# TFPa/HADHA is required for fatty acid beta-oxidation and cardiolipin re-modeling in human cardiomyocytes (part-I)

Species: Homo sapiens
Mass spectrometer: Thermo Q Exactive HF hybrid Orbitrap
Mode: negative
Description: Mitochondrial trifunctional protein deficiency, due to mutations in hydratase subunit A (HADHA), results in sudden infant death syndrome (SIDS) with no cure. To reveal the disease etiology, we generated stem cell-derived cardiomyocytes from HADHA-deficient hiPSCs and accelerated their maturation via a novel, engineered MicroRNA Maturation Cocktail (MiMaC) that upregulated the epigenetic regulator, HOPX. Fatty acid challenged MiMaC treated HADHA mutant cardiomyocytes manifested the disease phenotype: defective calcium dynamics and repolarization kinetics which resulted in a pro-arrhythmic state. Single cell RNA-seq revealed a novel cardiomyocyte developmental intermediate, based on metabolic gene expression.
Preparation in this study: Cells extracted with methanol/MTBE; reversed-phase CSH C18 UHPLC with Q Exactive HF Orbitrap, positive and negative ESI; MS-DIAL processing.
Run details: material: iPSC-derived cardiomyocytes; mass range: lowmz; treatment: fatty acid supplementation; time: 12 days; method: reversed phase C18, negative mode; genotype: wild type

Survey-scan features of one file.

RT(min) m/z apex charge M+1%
11.42 919.712 1.4e5 1 64
11.44 160.973 4.9e5 - -
11.44 132.019 3.1e5 - -
11.44 160.979 1.9e5 - -
11.45 706.557 1.1e5 - -
11.45 100.925 1.0e5 - -
11.45 933.728 1.6e5 - -
11.45 211.226 1.1e5 - -
11.45 222.955 1.1e5 - -
11.45 201.940 1.1e5 - -
11.45 158.891 1.1e5 - -
11.46 158.938 2.4e5 - -
11.46 345.137 1.5e5 - -
11.46 212.050 1.2e5 - -
11.47 215.900 1.1e5 - -
11.47 146.024 1.1e5 - -
11.48 403.307 1.3e5 - -
11.49 705.554 1.6e5 - -
11.50 156.980 7.7e5 - -
11.50 819.641 2.5e5 - -
11.50 891.681 1.3e5 - -
11.50 439.284 1.2e5 - -
11.50 210.931 1.1e5 - -
11.51 493.360 1.9e5 - -
11.51 215.897 1.5e5 - -
11.52 109.039 2.9e5 - -
11.52 340.940 1.4e5 - -
11.52 605.447 1.1e5 - -
11.52 121.943 2.2e5 - -
11.52 185.911 2.2e5 - -
11.52 122.035 1.7e5 - -
11.52 156.056 1.3e5 - -
11.53 507.375 3.8e5 - -
11.53 349.242 1.3e5 - -
11.53 218.006 1.2e5 - -
11.53 212.100 1.2e5 - -
11.54 389.291 1.2e5 - -
11.54 435.342 1.2e5 - -
11.54 142.995 1.1e5 - -
11.54 778.597 1.0e5 - -
11.55 383.174 3.1e5 - -
11.55 351.252 2.1e5 - -
11.55 453.234 1.7e5 - -
11.55 1002.811 1.1e5 - -
11.56 330.964 3.0e5 - -
11.56 577.415 2.6e5 1 53
11.56 294.179 1.9e5 - -
11.56 148.051 1.6e5 - -
11.56 263.013 1.5e5 - -
11.56 331.000 1.2e5 - -
11.56 213.135 1.1e5 - -
11.56 276.992 8.0e5 - -
11.56 141.052 6.7e5 - -
11.56 262.976 6.3e5 - -
11.56 116.971 5.9e5 - -
11.56 316.104 5.5e5 1 9
11.56 358.995 4.3e5 - -
11.56 236.971 4.3e5 - -
11.56 298.130 4.0e5 - -
11.56 129.975 3.8e5 - -
11.56 143.990 3.6e5 - -
11.56 194.988 3.5e5 - -
11.56 102.956 3.5e5 - -
11.56 379.198 3.3e5 - -
11.56 255.073 3.2e5 - -
11.56 333.156 3.1e5 - -
11.56 363.258 2.9e5 - -
11.56 302.089 2.9e5 - -
11.56 270.975 2.3e5 - -
11.56 323.221 2.2e5 - -
11.56 159.066 2.2e5 - -
11.56 317.161 2.1e5 - -
11.56 373.011 2.0e5 - -
11.56 171.102 1.9e5 - -
11.56 395.192 1.9e5 - -
11.56 437.239 1.9e5 - -
11.56 337.236 1.8e5 - -
11.56 121.040 1.8e5 - -
11.56 305.023 1.7e5 - -
11.56 248.961 1.7e5 - -
11.56 137.035 1.6e5 - -
11.56 145.050 1.6e5 - -
11.56 320.935 1.5e5 - -
11.56 407.192 1.5e5 - -
11.56 435.224 1.5e5 - -
11.56 508.376 1.5e5 - -
11.56 243.124 1.4e5 - -
11.56 187.097 1.4e5 - -
11.56 361.187 1.4e5 - -
11.56 384.972 1.4e5 - -
11.56 180.972 1.3e5 - -
11.56 143.070 1.3e5 - -
11.56 407.283 1.2e5 - -
11.56 331.176 1.2e5 - -
11.56 111.044 1.2e5 - -
11.56 154.995 1.2e5 - -
11.56 258.080 1.2e5 - -
11.56 111.019 1.2e5 - -
11.56 137.060 1.2e5 - -
11.56 455.251 1.2e5 - -
